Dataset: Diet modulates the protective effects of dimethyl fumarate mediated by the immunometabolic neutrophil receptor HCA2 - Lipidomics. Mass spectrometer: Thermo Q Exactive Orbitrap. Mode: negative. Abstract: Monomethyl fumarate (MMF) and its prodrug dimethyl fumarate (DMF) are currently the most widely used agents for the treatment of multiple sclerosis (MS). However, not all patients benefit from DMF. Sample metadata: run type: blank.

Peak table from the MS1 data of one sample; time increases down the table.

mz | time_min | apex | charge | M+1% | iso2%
475.887 | 19.33 | 9.9e3 | - | - | -
647.514 | 19.36 | 2.6e4 | - | - | -
1012.806 | 19.36 | 1.2e4 | - | - | -
611.864 | 19.36 | 1.1e4 | - | - | -
1671.521 | 19.36 | 1.1e4 | - | - | -
768.900 | 19.36 | 1.0e4 | - | - | -
694.866 | 19.38 | 2.4e4 | - | - | -
768.712 | 19.38 | 2.3e4 | 1 | 39 | -
722.705 | 19.38 | 2.0e4 | - | - | -
1001.819 | 19.38 | 1.3e4 | - | - | -
787.848 | 19.38 | 1.2e4 | - | - | -
822.862 | 19.38 | 1.2e4 | - | - | -
1186.763 | 19.38 | 1.1e4 | - | - | -
888.802 | 19.38 | 1.1e4 | - | - | -
566.904 | 19.38 | 1.1e4 | - | - | -
944.821 | 19.41 | 1.9e4 | - | - | -
990.782 | 19.41 | 1.6e4 | - | - | -
881.829 | 19.41 | 1.6e4 | - | - | -
1258.746 | 19.41 | 1.5e4 | - | - | -
1123.783 | 19.41 | 1.4e4 | - | - | -
1055.794 | 19.41 | 1.3e4 | - | - | -
1011.843 | 19.41 | 1.2e4 | - | - | -
826.858 | 19.41 | 1.2e4 | - | - | -
1080.796 | 19.41 | 1.1e4 | - | - | -
1217.778 | 19.41 | 1.1e4 | - | - | -
1867.949 | 19.43 | 1.6e4 | - | - | -
761.856 | 19.43 | 1.4e4 | - | - | -
862.850 | 19.43 | 1.4e4 | - | - | -
1082.814 | 19.43 | 1.3e4 | - | - | -
1305.114 | 19.43 | 1.1e4 | - | - | -
758.682 | 19.43 | 9.5e3 | - | - | -
604.873 | 19.45 | 2.3e4 | - | - | -
876.835 | 19.45 | 2.1e4 | - | - | -
1052.828 | 19.47 | 1.6e4 | - | - | -
890.851 | 19.47 | 1.5e4 | - | - | -
1002.813 | 19.47 | 1.5e4 | - | - | -
894.846 | 19.47 | 1.3e4 | - | - | -
752.716 | 19.47 | 1.3e4 | - | - | -
496.950 | 19.47 | 1.2e4 | - | - | -
729.865 | 19.47 | 1.1e4 | - | - | -
625.429 | 19.50 | 2.3e4 | - | - | -
1065.817 | 19.50 | 1.4e4 | - | - | -
1700.555 | 19.50 | 1.3e4 | - | - | -
626.877 | 19.52 | 2.2e4 | - | - | -
949.816 | 19.52 | 1.4e4 | - | - | -
677.864 | 19.52 | 1.3e4 | - | - | -
830.843 | 19.54 | 2.3e4 | - | - | -
576.916 | 19.56 | 1.5e4 | - | - | -
770.851 | 19.56 | 1.5e4 | - | - | -
800.861 | 19.56 | 1.2e4 | - | - | -
770.094 | 19.56 | 1.2e4 | - | - | -
499.436 | 19.56 | 1.1e4 | - | - | -
862.886 | 19.56 | 1.0e4 | - | - | -
765.877 | 19.59 | 1.3e4 | - | - | -
736.409 | 19.59 | 1.2e4 | - | - | -
1185.964 | 19.61 | 1.6e4 | - | - | -
787.848 | 19.61 | 1.6e4 | - | - | -
978.765 | 19.61 | 1.5e4 | - | - | -
720.831 | 19.61 | 1.2e4 | - | - | -
1034.808 | 19.61 | 1.0e4 | - | - | -
1028.788 | 19.63 | 2.2e4 | - | - | -
622.624 | 19.63 | 1.5e4 | - | - | -
1251.054 | 19.63 | 1.4e4 | - | - | -
767.869 | 19.65 | 1.8e4 | - | - | -
456.911 | 19.65 | 1.5e4 | - | - | -
595.424 | 19.65 | 1.5e4 | - | - | -
943.857 | 19.67 | 1.7e4 | - | - | -
1106.800 | 19.67 | 1.6e4 | - | - | -
851.829 | 19.67 | 1.6e4 | - | - | -
1282.790 | 19.67 | 1.5e4 | - | - | -
820.812 | 19.67 | 1.3e4 | - | - | -
732.873 | 19.67 | 1.2e4 | - | - | -
672.907 | 19.67 | 1.2e4 | - | - | -
333.939 | 19.67 | 1.0e4 | - | - | -
958.836 | 19.70 | 1.6e4 | - | - | -
850.905 | 19.70 | 1.5e4 | - | - | -
903.843 | 19.70 | 1.3e4 | - | - | -
816.831 | 19.70 | 1.1e4 | - | - | -
786.818 | 19.70 | 1.1e4 | - | - | -
743.492 | 19.72 | 2.5e4 | - | - | -
1166.961 | 19.72 | 2.5e4 | - | - | -
722.432 | 19.72 | 2.4e4 | - | - | -
627.595 | 19.72 | 2.3e4 | - | - | -
1268.061 | 19.72 | 2.0e4 | - | - | -
669.421 | 19.72 | 1.5e4 | - | - | -
1267.055 | 19.72 | 1.5e4 | - | - | -
543.875 | 19.72 | 1.5e4 | - | - | -
679.852 | 19.72 | 1.4e4 | - | - | -
736.722 | 19.72 | 1.2e4 | - | - | -
808.844 | 19.75 | 2.7e4 | - | - | -
990.784 | 19.75 | 2.0e4 | - | - | -
1014.827 | 19.75 | 2.0e4 | - | - | -
1071.777 | 19.75 | 1.4e4 | - | - | -
1170.781 | 19.75 | 1.1e4 | - | - | -
889.489 | 19.75 | 1.1e4 | - | - | -
991.808 | 19.77 | 1.5e4 | - | - | -
826.855 | 19.77 | 1.3e4 | - | - | -
904.874 | 19.77 | 1.0e4 | - | - | -
483.930 | 19.77 | 1.0e4 | - | - | -
685.867 | 19.77 | 9.9e3 | - | - | -
582.858 | 19.77 | 9.9e3 | - | - | -
966.818 | 19.79 | 1.9e4 | - | - | -
657.385 | 19.79 | 1.7e4 | - | - | -
426.924 | 19.79 | 1.2e4 | - | - | -
633.546 | 19.81 | 2.3e4 | - | - | -
1112.743 | 19.81 | 1.4e4 | - | - | -
766.732 | 19.81 | 1.3e4 | - | - | -
619.529 | 19.81 | 1.2e4 | - | - | -
620.859 | 19.84 | 2.2e4 | - | - | -
869.087 | 19.84 | 1.0e4 | - | - | -
641.390 | 19.86 | 1.6e4 | - | - | -
753.855 | 19.86 | 1.5e4 | - | - | -
638.390 | 19.86 | 1.4e4 | - | - | -
665.124 | 19.86 | 1.0e4 | - | - | -
1001.817 | 19.90 | 1.2e4 | - | - | -
881.828 | 19.90 | 1.2e4 | - | - | -
800.861 | 19.90 | 1.1e4 | - | - | -
1166.993 | 19.93 | 1.5e4 | - | - | -
1672.527 | 19.93 | 1.4e4 | - | - | -
1080.794 | 19.93 | 1.4e4 | - | - | -
611.864 | 19.93 | 1.3e4 | - | - | -
1109.897 | 19.93 | 1.2e4 | - | - | -
623.601 | 19.93 | 1.2e4 | - | - | -
452.908 | 19.93 | 9.8e3 | - | - | -
1700.556 | 19.97 | 2.0e4 | - | - | -
987.069 | 19.97 | 1.8e4 | - | - | -
958.837 | 19.97 | 1.2e4 | - | - | -
892.811 | 19.99 | 2.7e4 | - | - | -
1272.762 | 19.99 | 2.1e4 | - | - | -
943.857 | 19.99 | 1.9e4 | - | - | -
1052.830 | 19.99 | 1.6e4 | - | - | -
653.461 | 19.99 | 1.6e4 | - | - | -
733.834 | 19.99 | 1.3e4 | - | - | -
693.866 | 19.99 | 1.1e4 | - | - | -
711.691 | 19.99 | 9.8e3 | - | - | -
748.842 | 20.02 | 1.5e4 | - | - | -
770.094 | 20.02 | 1.4e4 | - | - | -
822.860 | 20.02 | 1.3e4 | - | - | -
906.070 | 20.02 | 9.6e3 | - | - | -
1166.960 | 20.04 | 2.0e4 | - | - | -
690.450 | 20.04 | 1.7e4 | - | - | -
1467.979 | 20.04 | 1.5e4 | - | - | -
639.390 | 20.04 | 1.4e4 | - | - | -
503.883 | 20.04 | 1.4e4 | - | - | -
813.839 | 20.04 | 1.3e4 | - | - | -
1251.055 | 20.04 | 1.2e4 | - | - | -
961.806 | 20.04 | 1.2e4 | - | - | -
752.716 | 20.06 | 2.1e4 | - | - | -
655.384 | 20.06 | 9.6e3 | - | - | -
580.577 | 20.08 | 2.4e4 | - | - | -
1096.773 | 20.08 | 2.1e4 | - | - | -
835.857 | 20.08 | 1.8e4 | - | - | -
1129.901 | 20.08 | 1.7e4 | - | - | -
1065.817 | 20.08 | 1.7e4 | - | - | -
740.894 | 20.08 | 1.1e4 | - | - | -
796.744 | 20.10 | 2.6e4 | - | - | -
750.737 | 20.10 | 1.9e4 | - | - | -
1643.485 | 20.10 | 1.6e4 | - | - | -
765.876 | 20.10 | 1.4e4 | - | - | -
930.838 | 20.10 | 1.3e4 | - | - | -
1616.458 | 20.12 | 1.9e4 | - | - | -
667.373 | 20.12 | 1.7e4 | - | - | -
1699.548 | 20.12 | 1.7e4 | - | - | -
770.850 | 20.12 | 1.6e4 | - | - | -
1070.798 | 20.12 | 1.4e4 | - | - | -
745.851 | 20.12 | 1.4e4 | - | - | -
753.720 | 20.12 | 1.2e4 | - | - | -
475.887 | 20.12 | 1.2e4 | - | - | -
704.863 | 20.12 | 1.1e4 | - | - | -
487.110 | 20.12 | 1.1e4 | - | - | -
655.627 | 20.15 | 2.2e4 | - | - | -
1258.747 | 20.15 | 1.8e4 | - | - | -
1867.951 | 20.15 | 1.6e4 | - | - | -
787.717 | 20.15 | 1.2e4 | - | - | -
826.820 | 20.15 | 1.1e4 | - | - | -
898.830 | 20.17 | 2.1e4 | - | - | -
1672.522 | 20.17 | 2.0e4 | - | - | -
1092.845 | 20.17 | 1.5e4 | - | - | -
1095.819 | 20.17 | 1.4e4 | - | - | -
813.840 | 20.17 | 1.4e4 | - | - | -
623.430 | 20.17 | 1.3e4 | - | - | -
652.843 | 20.17 | 1.2e4 | - | - | -
797.747 | 20.17 | 1.2e4 | - | - | -
611.863 | 20.17 | 1.0e4 | - | - | -
407.188 | 20.17 | 9.5e3 | - | - | -
647.561 | 20.19 | 2.1e4 | - | - | -
1034.808 | 20.19 | 1.4e4 | - | - | -
987.069 | 20.19 | 1.4e4 | - | - | -
417.211 | 20.19 | 9.8e3 | - | - | -
699.880 | 20.21 | 1.5e4 | - | - | -
605.590 | 20.21 | 1.2e4 | - | - | -
672.908 | 20.21 | 1.2e4 | - | - | -
799.872 | 20.21 | 1.0e4 | - | - | -
1150.803 | 20.21 | 1.0e4 | - | - | -
680.491 | 20.24 | 2.0e4 | - | - | -
656.630 | 20.24 | 1.3e4 | - | - | -
918.893 | 20.24 | 1.2e4 | - | - | -
1387.965 | 20.24 | 1.2e4 | - | - | -
855.072 | 20.24 | 1.2e4 | - | - | -
1160.831 | 20.24 | 1.1e4 | - | - | -
